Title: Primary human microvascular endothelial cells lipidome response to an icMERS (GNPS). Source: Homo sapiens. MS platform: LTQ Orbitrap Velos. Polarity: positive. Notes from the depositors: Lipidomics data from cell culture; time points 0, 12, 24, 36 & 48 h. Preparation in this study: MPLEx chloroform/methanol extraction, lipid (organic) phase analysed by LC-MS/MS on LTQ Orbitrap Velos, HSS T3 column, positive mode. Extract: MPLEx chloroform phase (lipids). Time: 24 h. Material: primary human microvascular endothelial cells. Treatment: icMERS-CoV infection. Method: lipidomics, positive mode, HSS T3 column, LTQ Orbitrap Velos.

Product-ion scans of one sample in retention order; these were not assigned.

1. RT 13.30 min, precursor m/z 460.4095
140.1089:12 227.1648:50 228.1994:10 321.2870:23 322.2902:4 347.3257:7 348.2943:100 349.2439:13 360.2682:4 362.8816:5 397.2812:5 404.3185:7 407.3496:4 415.2999:4 425.2499:4 442.3202:28 443.2606:72 451.4341:12

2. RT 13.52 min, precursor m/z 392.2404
262.1767:10 290.1815:7 306.1804:10 307.1836:34 308.1911:59 374.2422:25 392.2444:100

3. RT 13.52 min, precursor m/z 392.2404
262.2479:5 289.1985:5 290.1824:13 306.2132:6 307.2225:21 308.2431:53 309.2166:7 374.2918:100 375.1742:5

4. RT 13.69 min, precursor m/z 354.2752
97.0661:4 111.1505:5 125.1257:4 207.2440:5 224.2164:4 227.2348:4 232.2023:5 233.1773:7 266.3040:5 280.3121:9 281.2151:5 296.2615:6 298.1547:6 318.3299:12 319.3597:17 336.2962:100 337.3121:70 339.3142:5

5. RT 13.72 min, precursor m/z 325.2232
123.1656:4 137.1181:4 149.1476:4 161.1182:11 165.1868:3 203.1461:3 223.2539:3 251.2537:4 253.3192:3 255.2996:6 265.2747:4 269.1366:18 279.2546:12 280.1923:10 283.3391:4 289.3241:14 293.2888:4 307.3096:100

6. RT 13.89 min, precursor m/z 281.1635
149.0438:10 150.1189:10 151.0175:16 165.1792:3 205.0714:23 206.1253:44 207.1078:100 223.1974:8 225.1578:4 235.2512:8 245.2221:18 263.2535:62

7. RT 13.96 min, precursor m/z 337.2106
109.1030:4 123.0808:5 125.1369:5 149.1435:4 151.1285:6 177.1624:7 191.1891:9 209.1306:8 223.2122:4 249.2061:4 251.2376:5 263.1888:5 281.1121:11 283.3380:6 301.3174:25 302.2949:9 319.2587:100 320.2936:31

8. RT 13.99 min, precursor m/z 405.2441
169.1682:5 170.1629:21 303.1735:100 375.2674:83 387.3235:6

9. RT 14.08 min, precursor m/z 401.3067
98.9833:7 100.9875:4 101.0956:17 102.0992:5 124.9989:5 143.0098:18 144.0134:4 145.0143:11 191.1818:3 199.0725:100 200.0758:73 201.0770:91 243.0990:4 245.1021:5 299.1617:9 300.1647:27 301.1664:59 383.3281:4

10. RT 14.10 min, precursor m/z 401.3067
199.0806:10 200.1639:9 201.1609:8 299.2144:20 300.2292:50 301.1884:100 383.3011:11 384.3433:99

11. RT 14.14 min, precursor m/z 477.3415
102.1027:3 390.2197:100 419.2831:4 459.3485:14 460.2799:4

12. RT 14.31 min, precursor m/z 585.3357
159.0374:5 216.1267:62 298.2340:8 331.2222:5 371.1970:100 371.8582:5 397.3151:4 453.3398:5 538.3979:12 568.4148:3

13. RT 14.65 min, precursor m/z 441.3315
209.1052:3 291.2818:5 309.3039:3 315.1839:100 334.9162:10 381.2875:4 385.3250:4 423.2759:17 424.3577:6 432.8765:6

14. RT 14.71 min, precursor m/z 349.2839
97.1080:10 109.1182:8 125.0795:6 151.1928:10 165.1575:6 167.1311:5 179.1266:4 189.1204:4 191.1949:11 195.2048:5 237.2579:5 293.0362:7 303.2367:6 307.2778:6 313.3757:12 321.3783:6 331.2957:100 332.3874:8

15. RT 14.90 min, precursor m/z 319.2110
137.1574:3 149.0765:7 151.1220:6 179.1358:4 197.1240:21 207.0680:22 217.1256:5 263.1306:100 273.2341:4 301.2426:49

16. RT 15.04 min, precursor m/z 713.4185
159.0496:6 216.1242:86 242.2054:3 298.2072:58 299.2786:4 416.2482:12 459.3469:4 499.3322:100 500.3443:10 525.3475:4 538.3387:6 581.4418:39 582.4294:5 613.2933:6 695.6094:3

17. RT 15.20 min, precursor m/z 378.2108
123.0796:22 295.8919:19 304.2307:100 346.2423:54 360.2553:19 360.2977:43 378.2095:61

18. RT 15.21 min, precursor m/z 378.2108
88.1246:63 99.1367:10 115.0666:10 123.1362:8 227.1919:15 228.1861:26 252.1430:7 294.2679:8 304.2424:32 322.1838:13 332.2589:13 333.2939:12 342.3257:7 343.2220:8 346.2496:48 360.2953:100 361.1725:51 363.2778:10

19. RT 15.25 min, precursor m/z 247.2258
89.0912:23 107.0349:100 135.0890:4 149.0918:4 177.1232:5 185.1923:3 191.1013:10 229.1698:12

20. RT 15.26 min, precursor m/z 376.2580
256.2294:5 259.1840:12 260.1789:7 274.1607:25 275.1267:20 291.2037:30 292.1712:32 293.2205:32 302.2846:19 313.2538:6 317.2425:7 318.3419:11 320.3030:5 341.3471:8 357.3620:6 358.3075:100 359.2389:29

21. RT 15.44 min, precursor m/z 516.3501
359.1689:32 373.2334:10 377.2634:12 387.2189:3 404.2851:21 453.4171:3 471.2751:64 481.3595:5 498.4740:16 499.3456:100 507.4232:5

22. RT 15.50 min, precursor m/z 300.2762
140.1430:41 239.2363:6 263.7327:20 282.2800:1 300.2755:100

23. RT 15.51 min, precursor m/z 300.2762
140.1155:100 141.1098:5 217.2151:4 244.2885:8 254.2472:7 263.7197:33 265.2508:5 282.2461:42 283.2380:30 291.9811:16

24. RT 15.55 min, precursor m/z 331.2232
149.0626:7 163.1613:4 191.1295:4 203.1246:5 209.1082:6 219.1914:4 229.1806:3 233.2640:3 247.1821:7 253.0257:3 261.1355:100 271.1818:9 275.1328:6 285.1490:4 287.2534:3 303.2711:11 313.2643:29 314.3012:4

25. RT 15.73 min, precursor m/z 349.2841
109.1435:17 119.1589:6 123.0610:15 149.1825:11 151.1230:14 179.0499:6 191.2355:12 193.2438:6 237.1908:9 247.2753:7 265.2998:6 291.3606:11 293.2650:9 303.3106:7 307.2918:6 313.3911:9 331.2888:100 332.2912:7

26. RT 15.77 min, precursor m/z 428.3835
270.2528:3 271.1597:87 299.1456:100 315.3714:5 316.2944:6 340.9721:11 365.2506:11 368.3521:3 372.1284:5 382.4416:6 383.2993:51 392.4464:5 393.3966:9 397.4053:3 410.3385:36 411.3328:92

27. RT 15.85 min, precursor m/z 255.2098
123.1330:6 125.1544:5 131.1242:8 137.1657:5 143.0825:5 145.0743:20 149.0971:5 157.1208:10 159.0856:11 171.1790:18 185.1387:21 195.1875:59 199.1755:100 209.2597:5 213.1278:19 219.2325:28 227.2776:10 237.2031:74

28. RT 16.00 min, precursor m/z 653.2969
541.2215:16 579.2692:7 597.3051:100 598.3030:6 635.4099:10

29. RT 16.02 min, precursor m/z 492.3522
138.0482:4 220.0233:3 362.2349:3 363.3817:6 364.2591:10 379.2756:14 380.3102:40 392.8186:24 405.2576:100 419.4207:3 434.3977:5 436.2617:5 447.3802:5 456.6909:6 457.3846:5 474.3160:39 475.3961:39 484.0356:39

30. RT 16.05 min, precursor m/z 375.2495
149.0593:4 207.1362:9 234.1230:4 259.1436:3 274.1667:4 291.1934:100 315.2278:5 318.1804:8 332.2325:4 375.2500:47

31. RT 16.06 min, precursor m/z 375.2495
123.1023:6 217.1520:5 253.2725:5 259.1539:30 274.1724:66 275.3054:6 291.1951:100 292.3149:8 293.2244:12 301.2694:6 302.3007:7 315.3726:13 317.2485:18 318.2063:20 319.2284:9 331.2999:5 357.3003:42 358.2845:20

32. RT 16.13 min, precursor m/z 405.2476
303.2146:100 375.2719:80 387.3648:10

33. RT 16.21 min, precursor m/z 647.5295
140.1443:4 396.2827:4 460.4127:4 508.3793:61 509.4366:4 526.5171:10 535.3444:100 536.3501:5 547.5863:5 563.4569:3 600.5437:32 629.5359:15 630.4545:4 647.5240:83

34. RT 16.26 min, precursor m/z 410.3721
210.2265:4 250.1937:7 284.1400:9 288.2178:6 322.2365:4 350.2825:31 351.2699:6 352.3261:30 354.3201:4 364.3974:10 365.2484:7 369.2978:4 374.3339:10 375.3009:6 378.2902:4 391.3217:5 392.3026:100 393.3163:37

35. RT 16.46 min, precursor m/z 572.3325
184.0032:100 537.2922:3 553.6804:4 554.4308:23 555.3928:17 560.6304:15 563.4905:10

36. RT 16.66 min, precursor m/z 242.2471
74.1001:8 144.1846:4 165.1421:7 169.1217:4 170.1584:4 171.1721:4 173.0163:4 185.2285:7 189.1766:33 196.1160:17 196.9599:4 200.2281:7 206.2148:20 207.1695:73 210.1986:4 214.2185:4 224.2104:100 225.1894:98

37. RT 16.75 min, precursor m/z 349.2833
97.1240:7 109.1181:13 123.1104:15 125.0373:8 137.1352:8 149.1555:10 151.1354:12 165.2120:8 177.1876:6 191.1601:11 237.1418:6 251.2058:5 291.2029:18 293.2507:8 303.1950:5 313.2610:10 331.2618:100 349.2878:51

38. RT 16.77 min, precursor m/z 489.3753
105.1166:9 119.0595:6 209.0246:4 229.0701:8 233.1051:5 247.0592:5 265.0517:9 293.1529:20 335.2197:8 351.3695:6 369.2245:16 377.2338:100 383.0947:22 433.1465:7 471.3086:19 472.3301:11 474.3929:7 489.3727:55

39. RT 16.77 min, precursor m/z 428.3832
102.0906:97 117.0903:47 121.0644:100 123.1163:63 151.8200:34 157.1983:30 165.0902:89 185.8914:34 193.9010:33 265.8944:33 271.1533:54 277.2112:51 327.3965:42 375.4566:33 392.3127:86 393.2606:46 398.8765:36 421.7472:39

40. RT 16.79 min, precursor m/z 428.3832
271.2065:13 299.2057:21 316.2970:6 319.0059:7 337.2309:5 341.1272:15 342.1004:4 355.2889:4 365.3331:15 368.3217:5 370.4044:6 372.4102:6 373.2781:4 383.2485:15 392.3277:8 393.3274:19 410.3433:39 411.3083:100

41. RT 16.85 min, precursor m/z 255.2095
119.1094:6 123.0749:7 131.0677:10 133.0518:7 137.1413:6 145.1364:25 157.1528:10 159.1008:9 171.1359:22 173.1767:14 185.1101:23 195.1280:53 199.1299:100 209.2306:8 213.1827:20 219.1909:31 227.2435:16 237.2023:85

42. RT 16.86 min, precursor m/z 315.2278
117.0744:92 133.0506:17 149.0795:25 165.1685:15 193.1698:21 203.2291:14 209.1175:23 217.1753:13 229.2777:11 231.1714:13 233.2120:10 245.1948:14 255.2149:11 257.2902:12 259.1506:41 287.2590:19 297.3212:100 298.2435:33

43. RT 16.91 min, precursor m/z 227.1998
89.0796:4 109.1396:4 121.0984:8 127.1040:4 133.1201:19 139.1348:6 153.2007:4 157.1153:6 165.0937:74 167.1289:7 169.0784:43 171.2149:9 181.1509:7 191.2225:47 195.1882:4 199.0681:4 209.1684:100 210.1312:19

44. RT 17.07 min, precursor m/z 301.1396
95.0850:3 135.0801:2 137.1321:2 140.1430:17 149.0593:14 179.1429:2 188.0826:3 189.0904:12 217.1217:57 231.1376:4 245.1526:5 259.1686:2 263.7325:6 264.2342:4 282.3149:15 283.2048:6 283.3178:6 301.1399:100

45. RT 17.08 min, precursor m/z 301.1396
135.1501:9 137.1406:9 140.1404:26 149.1194:28 161.1605:8 175.1501:13 189.1696:26 201.2333:13 217.1776:100 227.1819:9 231.2045:13 243.1971:13 245.1440:39 255.2347:26 259.2315:12 273.2682:17 282.3317:23 283.2456:85

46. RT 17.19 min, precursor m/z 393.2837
271.1500:3 337.1261:6 357.3575:3 375.2893:43 376.2825:100

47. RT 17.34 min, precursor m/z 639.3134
181.0256:6 313.1191:4 369.1815:35 377.0899:5 393.0853:4 394.0887:7 395.0905:6 433.1530:8 501.3747:4 526.1826:12 527.1857:29 555.2623:4 582.2440:20 583.2479:100 611.3242:30 639.3130:26

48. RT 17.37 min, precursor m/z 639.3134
369.2048:5 527.3054:4 582.3700:18 583.3037:100 611.3938:47 621.4025:3 622.4952:3

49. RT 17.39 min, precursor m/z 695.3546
227.2170:6 309.3700:6 310.3383:6 545.5227:5 563.2382:8 589.3715:6 605.2563:6 620.4284:5 633.7233:9 635.1719:7 637.4525:14 639.2963:7 651.6897:5 659.5359:6 665.5215:8 677.4104:62 678.5123:42 686.6246:100

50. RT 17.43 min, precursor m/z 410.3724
210.2144:3 288.2589:4 350.3516:20 352.3855:23 364.2470:13 365.4487:5 369.2032:4 374.3884:7 378.3967:4 392.2826:100 393.3911:19

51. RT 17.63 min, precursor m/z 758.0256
255.2867:18 281.2623:24 282.3072:14 340.0144:49 503.2778:6 645.5490:8 646.6240:19 657.5052:6 699.6768:10 712.7729:7 714.7156:6 721.6663:8 722.6554:36 723.6957:7 739.6422:25 740.6480:100 741.6456:28 749.2761:7

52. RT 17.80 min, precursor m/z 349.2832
95.1135:7 109.1470:19 121.1456:6 123.1596:21 125.1553:9 149.1053:14 151.1262:15 165.2037:14 167.1727:6 191.2004:17 205.2325:7 235.2661:9 265.1899:6 291.2203:17 293.1772:11 303.2895:11 313.2659:13 331.2849:100

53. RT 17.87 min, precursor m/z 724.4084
171.1339:24 255.2400:67 364.3247:18 539.4264:23 575.2504:18 638.3409:44 661.5233:23 665.1810:15 666.4778:28 671.8325:16 688.0460:19 689.3383:76 692.8824:15 705.4906:16 706.6007:92 707.4592:100 712.9734:24 715.9481:49

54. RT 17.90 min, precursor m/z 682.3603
255.2312:89 337.0226:9 393.0853:18 469.1157:5 525.1786:39 581.2405:100 637.3041:12

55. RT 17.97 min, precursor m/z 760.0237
171.0654:10 184.1123:15 227.1242:18 281.2679:10 309.2966:40 340.0738:19 341.9941:15 547.3390:13 647.4652:20 675.3607:13 721.3484:11 729.9249:62 730.5485:25 741.5862:10 742.6761:38 743.5549:100 750.9651:13 751.9692:70

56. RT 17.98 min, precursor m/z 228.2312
97.1050:4 133.1686:3 175.1447:37 192.2111:3 193.1895:85 210.2447:18 211.1866:100

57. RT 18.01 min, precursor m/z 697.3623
355.3950:3 470.4608:3 565.3967:8 591.2237:23 621.5579:3 637.3978:16 639.3307:100 665.5299:3 667.8514:3 669.5839:4 679.5876:16 680.4180:23 688.9310:6

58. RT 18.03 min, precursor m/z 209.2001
121.1516:6 125.1385:3 135.1270:7 139.1243:9 149.0520:44 151.1525:5 153.1839:10 167.1136:25 173.1888:5 181.1165:5 191.1205:100

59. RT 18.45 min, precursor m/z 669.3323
255.1009:26 281.2545:9 295.2930:37 313.2484:10 340.0738:17 353.0790:7 460.4827:8 557.4203:7 583.4626:7 593.5654:8 609.5543:8 611.3359:73 613.2615:55 634.5013:12 638.5909:8 639.4127:33 651.4686:44 652.4651:100

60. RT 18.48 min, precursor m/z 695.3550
227.1716:4 310.2931:4 565.4106:3 635.4464:5 636.7759:3 637.4521:6 639.3996:4 660.4102:3 677.3126:11 677.9147:13 678.5732:11 686.6362:100
